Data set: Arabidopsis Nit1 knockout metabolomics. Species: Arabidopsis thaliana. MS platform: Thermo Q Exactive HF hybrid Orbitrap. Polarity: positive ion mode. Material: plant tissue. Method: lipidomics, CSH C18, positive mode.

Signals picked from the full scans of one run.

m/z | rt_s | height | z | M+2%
315.175 | 92 | 6.4e5 | 1 | -
722.506 | 92 | 6.4e5 | 1 | -
1041.329 | 92 | 6.1e5 | 2 | -
293.248 | 93 | 9.2e5 | 1 | -
678.481 | 93 | 7.3e5 | 1 | 15
1041.079 | 93 | 4.6e5 | 2 | -
634.453 | 94 | 1.1e6 | 1 | 8
510.356 | 94 | 3.9e6 | 1 | 4
590.427 | 94 | 1.3e6 | 1 | 8
698.438 | 94 | 5.4e5 | 1 | -
546.401 | 95 | 1.4e6 | 1 | 7
502.374 | 95 | 1.5e6 | 1 | 6
458.348 | 95 | 1.5e6 | 1 | 5
414.322 | 96 | 1.5e6 | 1 | -
370.296 | 96 | 1.4e6 | 1 | -
375.251 | 96 | 1.2e6 | 1 | -
242.285 | 96 | 7.5e5 | 1 | -
344.316 | 96 | 6.5e5 | 1 | -
799.459 | 96 | 4.6e5 | 1 | -
784.477 | 97 | 5.0e5 | 1 | -
284.331 | 97 | 2.4e6 | 1 | -
330.243 | 97 | 4.9e5 | 1 | -
702.472 | 98 | 2.2e6 | 1 | 8
142.123 | 98 | 1.5e6 | - | -
163.133 | 98 | 1.3e6 | - | -
194.115 | 98 | 1.2e6 | 1 | 3
417.369 | 98 | 1.0e6 | 1 | -
374.302 | 98 | 9.1e5 | - | -
347.291 | 98 | 8.8e5 | 1 | -
135.081 | 98 | 8.5e5 | 1 | -
368.220 | 98 | 8.2e5 | 1 | -
171.102 | 98 | 5.1e5 | - | -
170.118 | 98 | 3.6e6 | 1 | -
155.107 | 98 | 1.9e6 | 1 | -
153.091 | 98 | 1.3e6 | 1 | -
299.258 | 98 | 1.1e6 | 1 | -
671.273 | 99 | 1.1e6 | 1 | 25
149.024 | 99 | 5.1e6 | - | -
797.446 | 99 | 1.2e6 | 1 | -
792.490 | 99 | 6.4e5 | 1 | -
422.312 | 99 | 1.3e6 | 1 | -
450.343 | 99 | 6.0e5 | 1 | -
375.268 | 100 | 3.4e6 | 1 | 6
427.267 | 100 | 1.9e6 | 1 | -
314.269 | 100 | 7.0e5 | 1 | -
391.225 | 101 | 5.6e5 | 1 | -
398.327 | 101 | 4.8e5 | 1 | -
370.295 | 101 | 2.3e6 | 1 | 4
353.269 | 101 | 1.1e6 | 1 | -
692.451 | 102 | 2.5e6 | 1 | 9
660.424 | 102 | 1.7e6 | 1 | 9
548.312 | 103 | 4.6e5 | 1 | -
127.586 | 103 | 6.6e5 | - | -
590.297 | 103 | 6.2e5 | 1 | 31
600.326 | 103 | 5.1e5 | 1 | -
530.349 | 105 | 9.6e5 | 1 | -
485.290 | 105 | 6.9e5 | 1 | -
502.317 | 105 | 5.8e5 | 1 | -
174.128 | 105 | 4.8e6 | 1 | -
718.466 | 106 | 8.5e5 | 1 | 9
326.378 | 106 | 7.4e5 | 1 | -
674.440 | 107 | 9.2e5 | 1 | 7
316.285 | 107 | 4.6e5 | 1 | -
786.492 | 108 | 1.1e6 | 1 | 10
353.173 | 110 | 3.9e6 | 1 | 3
249.112 | 110 | 8.5e5 | 1 | -
408.230 | 111 | 3.6e6 | 1 | 3
363.172 | 111 | 1.9e6 | 1 | -
450.277 | 111 | 1.3e6 | 1 | -
418.296 | 111 | 1.2e6 | 1 | 6
385.154 | 111 | 7.3e5 | 1 | -
676.419 | 111 | 6.1e5 | 1 | -
401.284 | 111 | 5.8e5 | 1 | -
375.269 | 112 | 7.2e5 | 1 | -
163.133 | 112 | 1.5e6 | - | -
812.508 | 113 | 7.8e5 | 1 | -
336.326 | 113 | 7.2e5 | 1 | -
380.337 | 113 | 6.8e5 | 1 | -
424.364 | 113 | 5.9e5 | 1 | -
275.258 | 113 | 5.3e5 | - | -
336.311 | 113 | 7.1e5 | 1 | -
666.435 | 113 | 6.3e5 | 1 | -
553.328 | 113 | 5.7e5 | 1 | -
125.577 | 113 | 4.9e5 | - | -
189.112 | 113 | 4.6e5 | - | -
523.246 | 114 | 2.4e6 | 1 | 7
529.328 | 114 | 1.7e6 | - | -
572.395 | 114 | 1.7e6 | 1 | 12
337.201 | 114 | 1.4e6 | 1 | -
435.290 | 114 | 1.2e6 | 1 | -
303.232 | 114 | 6.3e5 | 1 | -
770.461 | 116 | 6.6e5 | 1 | -
820.475 | 118 | 7.1e5 | 1 | 11
507.272 | 119 | 2.2e6 | - | -
485.290 | 119 | 2.3e6 | 1 | 7
141.001 | 120 | 3.2e6 | - | -
285.222 | 120 | 2.6e6 | 1 | -
214.099 | 120 | 8.9e5 | - | -
352.321 | 120 | 7.4e5 | 1 | -
302.248 | 120 | 4.8e5 | 1 | -
